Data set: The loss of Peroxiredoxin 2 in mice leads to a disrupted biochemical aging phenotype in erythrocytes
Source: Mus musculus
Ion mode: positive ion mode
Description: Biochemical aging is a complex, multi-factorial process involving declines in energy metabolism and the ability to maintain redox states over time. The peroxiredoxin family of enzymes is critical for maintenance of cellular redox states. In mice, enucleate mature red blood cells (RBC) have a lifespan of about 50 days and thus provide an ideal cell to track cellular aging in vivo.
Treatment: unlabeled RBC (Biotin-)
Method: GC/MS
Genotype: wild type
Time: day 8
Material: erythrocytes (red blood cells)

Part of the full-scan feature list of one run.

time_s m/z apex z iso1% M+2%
1076 194.1 8.6e4 - - -
1076 354.7 8.0e4 - - -
1076 163.0 7.2e4 - - -
1076 223.1 5.9e4 - - -
1076 145.7 5.9e4 - - -
1076 267.1 1.7e5 - - -
1076 204.7 1.1e5 - - -
1077 250.7 8.3e4 - - -
1077 87.0 6.0e4 - - -
1077 431.1 6.8e4 - - -
1077 339.6 6.5e4 - - -
1077 264.7 6.2e4 - - -
1077 72.2 1.4e5 - - -
1077 279.7 7.2e4 - - -
1077 78.3 6.7e4 - - -
1077 356.1 7.3e4 - - -
1078 146.0 8.6e4 - - -
1078 132.7 1.4e5 - - -
1078 328.0 6.8e4 - - -
1078 165.0 7.4e4 - - -
1078 190.3 6.8e4 - - -
1079 280.0 9.3e4 - - -
1079 95.2 6.0e4 - - -
1079 279.3 8.2e4 - - -
1079 58.3 6.1e4 - - -
1079 71.3 6.3e4 - - -
1079 146.5 1.0e5 - - -
1079 179.0 7.1e4 - - -
1079 356.4 6.6e4 - - -
1080 264.8 6.7e4 - - -
1080 324.6 6.4e4 - - -
1080 119.2 6.3e4 - - -
1080 206.2 3.0e5 - - -
1081 204.2 8.1e4 - - -
1081 220.6 6.4e4 - - -
1081 266.1 6.9e4 - - -
1081 97.2 5.9e4 - - -
1081 398.9 6.1e4 - - -
1082 71.7 6.9e4 - - -
1082 328.3 8.8e4 - - -
